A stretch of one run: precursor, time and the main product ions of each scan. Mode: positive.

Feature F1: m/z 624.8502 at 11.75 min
226.955 / 100
158.964 / 90
216.931 / 31
312.302 / 22
265.089 / 19
216.968 / 19
298.918 / 18
476.869 / 18
438.862 / 18
200.951 / 18
283.957 / 18
281.939 / 17
284.830 / 17
410.844 / 17
366.911 / 16
405.918 / 16
138.025 / 16
354.087 / 16
311.279 / 15
622.433 / 15
412.839 / 15
218.921 / 14
270.977 / 14
496.245 / 14
622.483 / 14
305.029 / 14
197.095 / 14
425.256 / 14
362.937 / 13
265.958 / 13
337.925 / 13
354.892 / 12
420.881 / 12
164.919 / 12
242.926 / 12
352.883 / 12

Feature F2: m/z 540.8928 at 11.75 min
200.953 / 100
226.951 / 48
197.976 / 24
129.989 / 19
283.123 / 13
180.904 / 13
174.953 / 12
227.950 / 12
461.253 / 12
159.091 / 11
506.803 / 11
203.034 / 11
228.967 / 11
242.933 / 10
158.964 / 10
266.962 / 10
298.912 / 10
538.590 / 9
135.000 / 9
265.959 / 9
339.167 / 9
523.228 / 8
447.909 / 8
496.364 / 8
318.260 / 8
396.130 / 7
467.222 / 7
150.129 / 7
524.518 / 5
537.639 / 5
303.190 / 5

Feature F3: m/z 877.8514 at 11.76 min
226.953 / 100
404.907 / 40
469.917 / 39
362.929 / 33
265.963 / 31
158.963 / 31
472.900 / 30
608.873 / 30
566.878 / 26
437.216 / 20
217.109 / 19
366.892 / 19
405.910 / 18
354.926 / 18
245.954 / 17
431.917 / 17
498.815 / 17
197.976 / 17
430.917 / 17
509.135 / 17
514.868 / 17
537.900 / 17
540.890 / 17
242.933 / 17
849.821 / 17
298.987 / 16
336.931 / 16
379.917 / 16
294.945 / 16
406.953 / 16
477.316 / 16
404.937 / 16
498.906 / 16
605.903 / 16
425.047 / 15
402.936 / 15

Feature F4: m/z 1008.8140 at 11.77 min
226.990 / 100
362.988 / 48
430.985 / 34
566.967 / 24
940.993 / 16
747.039 / 15
873.474 / 13
446.975 / 13
906.961 / 13
475.039 / 13
635.983 / 12
878.097 / 12
294.979 / 12
498.986 / 11
653.138 / 11
228.992 / 11
242.959 / 11
702.977 / 11
624.924 / 11
875.581 / 11
908.956 / 10
158.987 / 10
255.231 / 10
805.001 / 10
611.007 / 10
733.959 / 9
347.182 / 9
640.000 / 9
872.979 / 9
855.881 / 9
978.487 / 9
499.994 / 8
523.326 / 8
804.922 / 8
944.667 / 8
802.896 / 8

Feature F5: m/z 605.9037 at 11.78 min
200.986 / 100
226.985 / 51
130.006 / 34
158.987 / 31
336.978 / 31
266.004 / 28
201.984 / 23
165.040 / 21
131.011 / 20
184.139 / 19
287.995 / 19
311.979 / 17
303.232 / 16
378.977 / 16
585.571 / 16
267.031 / 16
135.024 / 15
301.038 / 15
443.976 / 15
351.262 / 14
242.160 / 13
275.201 / 13
404.985 / 13
434.963 / 13
439.445 / 13
449.431 / 13
310.971 / 13
323.244 / 13
352.950 / 13
131.881 / 12
603.506 / 12
603.562 / 11
362.977 / 11
299.018 / 10
375.009 / 10
347.174 / 10

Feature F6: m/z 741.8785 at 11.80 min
226.989 / 100
158.987 / 67
266.007 / 49
336.978 / 43
200.986 / 26
434.953 / 26
404.975 / 25
469.988 / 24
430.982 / 23
420.945 / 23
228.987 / 18
174.961 / 18
472.972 / 17
267.030 / 17
266.999 / 14
583.981 / 14
402.000 / 13
431.288 / 13
333.993 / 13
407.013 / 13
447.990 / 13
268.994 / 12
660.951 / 12
150.137 / 12
264.965 / 12
274.187 / 12
692.915 / 12
130.008 / 12
625.111 / 12
271.014 / 11
505.951 / 11
362.989 / 11
406.001 / 11
739.601 / 11
310.083 / 11
438.251 / 11

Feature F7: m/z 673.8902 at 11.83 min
226.950 / 100
336.927 / 87
265.965 / 63
200.953 / 51
242.925 / 21
242.947 / 20
373.942 / 18
402.930 / 17
469.904 / 17
237.963 / 16
437.202 / 16
469.935 / 16
472.899 / 15
437.893 / 15
295.938 / 15
362.940 / 15
411.121 / 15
508.967 / 15
540.904 / 15
221.970 / 14
404.898 / 14
197.982 / 14
201.946 / 14
294.936 / 13
296.020 / 13
605.057 / 13
607.291 / 12
268.935 / 12
357.957 / 12
422.878 / 12
174.936 / 11
243.931 / 11
326.894 / 11
670.328 / 11
158.963 / 10
379.916 / 10

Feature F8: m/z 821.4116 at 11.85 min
685.433 / 100
226.954 / 98
686.451 / 76
430.911 / 33
498.913 / 32
420.882 / 31
362.925 / 30
635.495 / 30
750.416 / 23
164.141 / 22
157.169 / 22
270.974 / 22
759.554 / 20
294.948 / 20
265.964 / 20
687.437 / 20
278.189 / 19
729.268 / 19
753.465 / 19
422.901 / 18
790.837 / 18
472.920 / 18
818.608 / 18
819.655 / 18
158.965 / 17
123.047 / 17
347.108 / 16
688.441 / 16
817.633 / 16
634.869 / 16
417.756 / 15
448.934 / 15
536.888 / 15
542.886 / 15
465.187 / 15
807.077 / 15

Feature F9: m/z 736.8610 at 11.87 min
226.952 / 100
430.915 / 81
362.926 / 51
158.962 / 34
566.889 / 30
702.861 / 25
498.898 / 22
294.945 / 19
567.897 / 17
634.881 / 17
508.933 / 16
464.898 / 15
435.263 / 15
227.957 / 14
260.884 / 14
533.053 / 14
566.767 / 14
702.880 / 14
615.581 / 13
329.253 / 13
540.624 / 13
200.950 / 12
698.838 / 12
432.916 / 12
363.921 / 12
368.174 / 11
404.924 / 11
434.010 / 11
568.265 / 11
572.996 / 11
635.874 / 11
638.861 / 11
431.931 / 11
566.833 / 11
567.948 / 11
582.856 / 11

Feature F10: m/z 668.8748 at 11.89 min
226.953 / 100
430.914 / 50
362.926 / 49
566.888 / 24
498.903 / 21
634.879 / 16
295.950 / 16
431.919 / 14
463.068 / 11
282.296 / 10
465.211 / 9
465.289 / 9
532.869 / 9
567.895 / 9
282.079 / 8
493.115 / 8
665.429 / 8
284.900 / 8
354.900 / 8
462.999 / 8
158.961 / 8
463.127 / 8
583.880 / 7
624.868 / 7
421.224 / 7
291.230 / 7
500.773 / 7
636.403 / 7
281.100 / 7
357.149 / 7
160.971 / 7
352.886 / 7
432.928 / 7
361.332 / 6
265.961 / 6
294.944 / 6

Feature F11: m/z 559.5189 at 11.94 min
226.987 / 100
158.991 / 89
441.993 / 54
327.257 / 42
478.358 / 40
293.223 / 38
151.002 / 37
366.976 / 37
217.965 / 35
379.725 / 34
557.612 / 34
227.995 / 33
208.983 / 32
288.981 / 32
421.246 / 32
218.960 / 32
275.207 / 32
391.296 / 32
266.000 / 28
336.984 / 27
327.178 / 26
557.485 / 26
281.159 / 25
355.136 / 25
556.461 / 25
317.257 / 23
321.225 / 23
362.992 / 23
228.982 / 22
288.028 / 21
216.957 / 20
420.944 / 19
551.393 / 19
482.057 / 15

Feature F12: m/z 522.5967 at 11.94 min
226.991 / 100
271.026 / 74
317.957 / 52
404.992 / 48
200.984 / 47
158.989 / 46
136.029 / 42
470.866 / 40
385.229 / 39
252.937 / 38
309.215 / 38
237.017 / 37
299.211 / 36
235.167 / 35
336.272 / 35
230.962 / 33
362.992 / 32
403.256 / 32
474.332 / 32
135.019 / 29
512.379 / 28
257.126 / 28
516.799 / 25
298.973 / 24
374.368 / 23
408.014 / 23
232.972 / 17
162.968 / 13

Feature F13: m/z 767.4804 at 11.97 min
226.952 / 100
430.912 / 56
362.926 / 53
767.476 / 46
294.936 / 23
158.963 / 19
498.896 / 12
184.069 / 9
431.921 / 9
566.879 / 8
352.905 / 7
703.875 / 6
185.082 / 5
227.961 / 5
409.940 / 5
472.904 / 5
764.495 / 5
354.879 / 5
692.835 / 5
393.290 / 4
242.922 / 4
313.953 / 4
391.252 / 4
200.952 / 4
435.176 / 4
446.898 / 4
585.057 / 4
560.524 / 4

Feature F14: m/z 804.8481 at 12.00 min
226.953 / 100
362.920 / 42
566.887 / 39
294.945 / 32
566.918 / 29
430.917 / 27
770.853 / 26
634.871 / 17
158.968 / 16
498.895 / 13
435.169 / 12
567.907 / 11
634.994 / 11
564.464 / 11
802.409 / 11
568.889 / 10
397.916 / 10
413.217 / 10
760.834 / 9
343.175 / 9
528.891 / 9
801.209 / 9
148.001 / 9
652.898 / 9
772.857 / 9
801.721 / 9
228.954 / 8
802.595 / 8
469.960 / 8
267.178 / 8
431.040 / 8
464.895 / 8
802.815 / 8
478.863 / 8
296.938 / 7
702.852 / 7

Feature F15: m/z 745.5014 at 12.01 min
433.235 / 100
200.954 / 34
434.242 / 26
226.953 / 23
313.279 / 19
314.278 / 17
336.928 / 16
404.915 / 15
430.926 / 13
294.945 / 10
120.967 / 10
158.967 / 8
265.965 / 8
447.910 / 8
634.880 / 7
683.578 / 7
108.951 / 7
378.903 / 7
447.982 / 6
714.958 / 6
270.977 / 6
409.161 / 6
508.293 / 6
307.304 / 6
319.110 / 6
451.202 / 6
717.978 / 6
655.627 / 5
242.937 / 5
413.266 / 5
401.949 / 5
410.018 / 5
442.959 / 5
540.904 / 5
267.969 / 5
436.927 / 5

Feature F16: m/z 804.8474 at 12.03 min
226.952 / 100
566.889 / 49
362.926 / 39
702.865 / 24
801.694 / 20
498.903 / 20
158.962 / 19
634.893 / 19
430.919 / 17
698.855 / 17
251.156 / 15
537.912 / 15
669.204 / 15
90.974 / 15
227.972 / 13
703.877 / 13
692.844 / 12
769.072 / 12
447.927 / 12
196.069 / 11
294.942 / 11
336.931 / 11
402.941 / 11
464.895 / 11
636.881 / 11
472.901 / 10
499.927 / 10
218.916 / 10
447.354 / 10
602.190 / 10
228.961 / 10
366.267 / 10
532.929 / 10
704.844 / 10
431.919 / 9
469.933 / 9

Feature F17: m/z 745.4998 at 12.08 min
433.230 / 100
226.953 / 72
434.235 / 48
336.923 / 40
200.950 / 39
362.924 / 26
745.494 / 25
313.273 / 22
158.965 / 22
378.899 / 16
265.961 / 15
498.899 / 15
218.918 / 13
248.942 / 12
315.268 / 12
444.921 / 12
120.971 / 12
515.890 / 12
302.205 / 11
719.839 / 11
401.964 / 11
472.901 / 11
540.898 / 11
646.769 / 11
334.952 / 11
401.924 / 11
507.279 / 11
270.968 / 10
410.842 / 10
742.671 / 10
335.251 / 10
447.898 / 10
314.085 / 10
315.134 / 10
338.015 / 10
314.295 / 9

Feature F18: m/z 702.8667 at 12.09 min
226.951 / 100
362.926 / 36
294.938 / 24
430.912 / 13
158.963 / 12

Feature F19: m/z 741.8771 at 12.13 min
433.235 / 100
226.952 / 85
265.963 / 49
336.925 / 48
313.271 / 44
404.914 / 36
158.968 / 34
200.955 / 34
294.943 / 27
446.897 / 26
362.933 / 19
335.250 / 18
472.918 / 18
120.965 / 17
129.988 / 17
305.969 / 17
373.937 / 17
573.836 / 17
239.965 / 16
333.949 / 16
434.238 / 16
465.255 / 16
467.232 / 16
432.983 / 16
437.176 / 16
422.897 / 15
459.095 / 15
702.865 / 15
738.476 / 15
132.982 / 15
266.979 / 15
366.935 / 15
379.929 / 15
515.889 / 14
351.038 / 13
401.931 / 13

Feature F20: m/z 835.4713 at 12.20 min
430.944 / 100
226.968 / 73
362.953 / 58
767.537 / 44
158.974 / 32
294.960 / 27
498.941 / 26
566.934 / 14
768.540 / 13
363.968 / 8
336.954 / 8
499.949 / 8
499.009 / 8
634.926 / 8
432.977 / 8
376.280 / 7
425.912 / 7
437.915 / 6
502.909 / 6
378.929 / 6
359.998 / 6
265.984 / 5
692.892 / 5
394.754 / 5
767.637 / 5
161.089 / 5
251.101 / 5
437.240 / 5
540.927 / 5
404.934 / 5
431.957 / 5
488.891 / 5
244.930 / 5
760.930 / 5
296.143 / 5
664.590 / 4

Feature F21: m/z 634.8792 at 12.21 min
227.006 / 100
159.002 / 22
363.015 / 11
228.008 / 8
295.010 / 6
431.013 / 5

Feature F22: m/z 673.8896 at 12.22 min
266.025 / 100
200.999 / 61
227.006 / 45
363.016 / 24
268.027 / 22
337.002 / 20
295.006 / 19
662.000 / 18
130.017 / 16
456.973 / 16
268.878 / 14
581.383 / 13
251.167 / 13
431.021 / 13
447.021 / 13
470.040 / 13
159.004 / 12
228.021 / 12
334.029 / 12
406.012 / 12
575.605 / 12
582.992 / 12
265.910 / 12
198.025 / 11
670.559 / 11
473.085 / 11
232.950 / 11
311.001 / 11
380.005 / 11
376.019 / 10
499.011 / 10
671.745 / 10
437.294 / 10
450.663 / 10
442.039 / 10
447.997 / 10

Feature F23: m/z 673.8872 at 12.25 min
226.986 / 100
200.984 / 69
266.009 / 41
336.978 / 33
158.988 / 25
243.977 / 24
430.987 / 22
135.074 / 18
447.967 / 18
338.004 / 17
505.928 / 17
333.994 / 16
486.980 / 16
402.005 / 16
378.949 / 15
378.976 / 15
130.009 / 15
199.967 / 14
404.974 / 14
432.057 / 14
671.707 / 14
469.993 / 13
434.966 / 13
242.961 / 12
363.002 / 12
566.960 / 12
216.946 / 12
107.986 / 11
198.013 / 11
227.986 / 11
269.017 / 11
359.103 / 11
376.010 / 11
341.228 / 10
176.958 / 10
584.909 / 10

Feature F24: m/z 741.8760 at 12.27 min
336.928 / 100
265.962 / 90
433.235 / 75
226.953 / 68
158.963 / 42
404.912 / 32
294.951 / 30
566.890 / 29
430.915 / 27
200.949 / 26
410.242 / 26
417.257 / 19
242.927 / 18
268.962 / 18
366.220 / 18
719.869 / 18
488.884 / 18
465.212 / 18
313.279 / 16
406.963 / 16
484.371 / 16
301.210 / 16
562.985 / 15
491.895 / 15
362.923 / 14
565.373 / 14
378.907 / 14
404.963 / 14
651.892 / 14
415.225 / 13
434.234 / 13
472.919 / 13
227.954 / 13
333.952 / 13
335.077 / 13
570.866 / 13

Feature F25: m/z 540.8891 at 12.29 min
200.986 / 100
226.987 / 59
158.987 / 45
266.004 / 36
336.983 / 32
268.976 / 31
271.021 / 30
447.985 / 29
338.000 / 21
474.522 / 20
201.982 / 18
310.939 / 18
227.987 / 17
267.008 / 16
199.000 / 16
500.362 / 16
160.992 / 15
198.007 / 15
538.375 / 15
242.962 / 15
272.029 / 14
295.165 / 14
374.006 / 14
405.974 / 14
106.964 / 14
243.974 / 14
367.243 / 13
406.002 / 13
520.079 / 13
396.303 / 13
402.004 / 13
329.987 / 12
424.917 / 12
539.294 / 12
269.841 / 12
407.029 / 12

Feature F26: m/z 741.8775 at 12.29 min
226.990 / 100
433.296 / 99
336.982 / 52
266.006 / 50
362.989 / 35
415.286 / 29
158.995 / 26
294.992 / 24
584.020 / 22
430.982 / 22
404.982 / 21
472.979 / 20
402.005 / 18
738.699 / 17
200.985 / 17
556.935 / 17
313.319 / 17
333.998 / 16
132.013 / 16
405.982 / 16
268.991 / 15
504.967 / 15
570.967 / 15
585.941 / 15
333.039 / 14
512.418 / 14
338.004 / 14
358.998 / 14
429.368 / 14
130.007 / 13
267.003 / 13
634.968 / 13
293.049 / 12
739.824 / 12
470.003 / 12
729.322 / 12

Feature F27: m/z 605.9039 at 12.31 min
200.985 / 100
158.990 / 77
266.006 / 72
226.989 / 66
337.991 / 22
90.996 / 21
128.978 / 19
176.065 / 18
198.989 / 18
198.010 / 17
361.228 / 16
243.978 / 16
336.991 / 16
362.994 / 15
227.990 / 15
372.223 / 15
404.981 / 15
237.150 / 14
502.440 / 13
275.204 / 13
107.990 / 13
430.979 / 13
592.954 / 13
216.950 / 13
462.949 / 12
294.981 / 12
268.996 / 12
368.951 / 12
130.008 / 11
366.966 / 10
363.228 / 10
310.971 / 10
391.300 / 10
447.990 / 10
203.195 / 10
378.954 / 9

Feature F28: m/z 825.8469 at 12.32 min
226.989 / 100
362.983 / 35
430.991 / 34
158.987 / 32
676.979 / 32
498.988 / 30
470.008 / 29
488.948 / 28
702.996 / 27
266.008 / 24
557.970 / 24
472.985 / 24
624.957 / 21
294.988 / 21
760.942 / 20
823.493 / 20
352.961 / 20
485.065 / 20
760.783 / 20
431.994 / 19
755.703 / 18
744.990 / 18
540.993 / 18
401.987 / 17
771.078 / 17
420.957 / 17
537.994 / 17
681.253 / 17
742.003 / 16
379.970 / 16
770.977 / 16
540.220 / 15
634.965 / 15
271.026 / 15
809.990 / 15
813.988 / 15

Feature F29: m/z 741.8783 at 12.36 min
227.023 / 100
337.037 / 80
266.047 / 65
433.369 / 65
201.013 / 59
363.045 / 45
431.046 / 44
405.049 / 34
402.067 / 26
473.058 / 19
710.270 / 19
198.041 / 18
265.012 / 18
311.015 / 18
355.214 / 17
267.048 / 16
502.544 / 16
159.009 / 16
356.047 / 16
341.270 / 15
300.004 / 15
609.055 / 15
175.087 / 15
403.171 / 15
255.204 / 14
470.064 / 14
473.027 / 14
426.729 / 14
436.875 / 14
130.030 / 14
243.009 / 14
337.216 / 14
376.069 / 14
652.038 / 14
229.027 / 13
516.035 / 13

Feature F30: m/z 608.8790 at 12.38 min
336.979 / 100
266.009 / 71
200.985 / 46
226.983 / 40
472.960 / 24
404.980 / 24
158.991 / 24
511.283 / 22
174.968 / 19
271.020 / 19
362.991 / 19
566.984 / 19
266.061 / 18
338.989 / 18
198.010 / 17
228.991 / 17
310.959 / 17
294.990 / 16
538.009 / 16
150.154 / 15
473.979 / 15
243.977 / 14
337.018 / 14
447.985 / 14
106.962 / 14
269.988 / 14
470.006 / 14
478.880 / 14
430.986 / 13
401.996 / 13
276.982 / 13
337.988 / 12
407.033 / 12
448.957 / 12
554.672 / 12
248.951 / 11

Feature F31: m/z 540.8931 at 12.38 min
200.985 / 100
158.991 / 28
226.985 / 19
130.011 / 16
174.972 / 16
135.025 / 16
295.982 / 15
266.007 / 15
268.003 / 13
90.997 / 13
241.076 / 13
538.522 / 13
198.006 / 13
311.230 / 12
320.269 / 11
366.964 / 11
508.869 / 11
269.099 / 11
515.490 / 11
245.079 / 11
271.032 / 9
336.984 / 9
201.993 / 8
199.014 / 8
247.033 / 7
201.024 / 6
227.178 / 5
292.286 / 4

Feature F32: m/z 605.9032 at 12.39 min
200.986 / 100
226.989 / 86
266.005 / 38
158.992 / 29
120.040 / 21
336.972 / 19
268.013 / 16
333.253 / 16
603.529 / 16
130.008 / 15
198.007 / 15
264.981 / 15
202.001 / 14
447.440 / 14
353.012 / 13
159.998 / 12
303.172 / 11
242.971 / 11
232.929 / 11
430.972 / 11
451.237 / 11
106.977 / 10
173.971 / 10
377.254 / 10
267.004 / 10
369.944 / 10
130.992 / 9
294.990 / 9
289.265 / 9
379.976 / 9
437.281 / 9
404.995 / 9
298.979 / 8
227.989 / 8
475.944 / 7
216.964 / 7

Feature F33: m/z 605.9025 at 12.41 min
200.953 / 100
265.960 / 45
226.955 / 32
336.922 / 24
129.990 / 21
243.935 / 14
573.273 / 14
158.972 / 13
242.925 / 13
294.943 / 12
198.956 / 12
260.921 / 11
266.980 / 11
268.954 / 10
162.946 / 10
552.559 / 10
130.991 / 10
372.964 / 10
576.369 / 10
197.969 / 10
366.893 / 10
468.967 / 10
362.924 / 9
545.225 / 9
488.883 / 9
479.229 / 8
578.129 / 8
603.470 / 8
603.392 / 8
390.896 / 7
391.290 / 5
447.342 / 4

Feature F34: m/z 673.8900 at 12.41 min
265.963 / 100
226.953 / 67
336.925 / 59
200.951 / 48
362.927 / 30
671.888 / 29
404.917 / 25
401.949 / 24
90.977 / 21
432.922 / 20
498.892 / 20
647.882 / 18
338.974 / 18
158.964 / 17
210.973 / 17
270.974 / 17
430.940 / 16
443.352 / 16
395.300 / 16
511.902 / 16
579.872 / 16
378.906 / 15
268.936 / 15
294.937 / 15
420.890 / 15
243.127 / 15
430.899 / 15
369.195 / 14
201.949 / 14
266.970 / 14
401.942 / 14
472.889 / 14
446.892 / 14
583.900 / 14
373.952 / 13
442.858 / 13

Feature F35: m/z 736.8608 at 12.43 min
226.951 / 100
430.912 / 59
362.931 / 37
566.890 / 25
158.965 / 23
702.874 / 16
294.938 / 14
567.874 / 14
431.918 / 13
634.887 / 11
370.203 / 10
363.917 / 10
313.286 / 10
498.902 / 10
229.955 / 9
401.924 / 9
708.798 / 8
309.175 / 7
567.006 / 7
637.873 / 7
733.571 / 7
499.918 / 7
692.830 / 7
395.891 / 7
467.216 / 7
311.331 / 6
447.891 / 6
573.155 / 6
635.889 / 6
728.806 / 6
336.926 / 6
649.136 / 6
465.214 / 6
485.941 / 6
666.567 / 6
734.594 / 6

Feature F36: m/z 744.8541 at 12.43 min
401.937 / 100
472.902 / 80
430.914 / 69
362.924 / 68
226.952 / 59
540.891 / 54
608.869 / 41
242.916 / 36
469.933 / 35
338.960 / 34
404.916 / 34
634.862 / 34
511.908 / 31
638.883 / 31
336.923 / 30
433.230 / 30
474.899 / 29
434.248 / 28
294.943 / 28
435.224 / 26
197.970 / 25
470.924 / 25
538.930 / 25
671.844 / 25
582.887 / 24
158.958 / 23
265.957 / 23
473.892 / 23
482.896 / 23
566.896 / 23
568.897 / 23
719.851 / 22
363.930 / 22
416.924 / 22
313.265 / 21
420.879 / 21

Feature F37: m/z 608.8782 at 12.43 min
200.951 / 100
226.952 / 45
265.962 / 23
158.964 / 22
270.975 / 17
336.927 / 14
242.922 / 13
266.977 / 12
228.957 / 12
160.973 / 11
362.922 / 11
176.969 / 10
202.951 / 10
447.899 / 10
399.864 / 9
401.940 / 9
135.009 / 9
377.104 / 9
243.938 / 9
378.891 / 9
393.128 / 8
129.987 / 8
487.196 / 8
244.918 / 8
311.935 / 7
268.938 / 7
197.975 / 7
107.968 / 7
363.923 / 6
447.377 / 6
573.865 / 6
198.982 / 6
430.913 / 6
459.207 / 6
202.065 / 5
240.117 / 5

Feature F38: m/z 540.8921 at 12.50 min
201.017 / 100
159.013 / 55
227.025 / 34
130.028 / 33
266.044 / 30
475.957 / 23
351.120 / 22
295.254 / 21
106.986 / 21
311.024 / 20
267.049 / 18
199.060 / 18
239.021 / 17
135.046 / 17
198.032 / 17
203.094 / 16
439.365 / 16
538.781 / 16
253.228 / 15
367.025 / 15
248.029 / 15
269.045 / 15
335.214 / 15
359.321 / 15
363.039 / 14
538.536 / 14
267.177 / 13
231.178 / 12
243.010 / 11
244.017 / 11
203.051 / 10
374.344 / 10
246.020 / 9

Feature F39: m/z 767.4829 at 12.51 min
227.026 / 100
363.046 / 63
431.051 / 50
159.016 / 18
295.035 / 14
567.070 / 9
184.131 / 7
228.030 / 7
437.348 / 6
499.055 / 6
635.085 / 6
680.712 / 5
130.027 / 5
216.994 / 5
499.477 / 5
357.324 / 5
379.030 / 5
490.065 / 5
405.038 / 4

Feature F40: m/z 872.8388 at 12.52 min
227.026 / 100
431.059 / 46
499.068 / 37
635.088 / 24
703.108 / 22
363.043 / 17
295.040 / 12
839.136 / 12
599.062 / 11
636.085 / 10
364.060 / 10
160.027 / 9
282.034 / 9
500.045 / 9
801.939 / 9
463.150 / 9
668.710 / 9
568.146 / 8
569.086 / 8
869.016 / 8
598.463 / 8
704.104 / 8
772.111 / 8
869.985 / 8
772.183 / 7
606.427 / 7
666.133 / 7
465.393 / 7
792.851 / 7
241.045 / 7
369.804 / 7
601.057 / 7
771.099 / 7
159.017 / 6
362.825 / 6
557.239 / 6

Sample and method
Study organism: Scleractinia
MS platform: maXis
Preparation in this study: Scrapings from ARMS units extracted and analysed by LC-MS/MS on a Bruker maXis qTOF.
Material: ARMS unit scrapings
Method: maXis qTOF LC-MS
Setting: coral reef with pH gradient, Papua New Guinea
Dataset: Papua New Guinea pH gradient ARMS
Keywords: marine, coral, ARMS
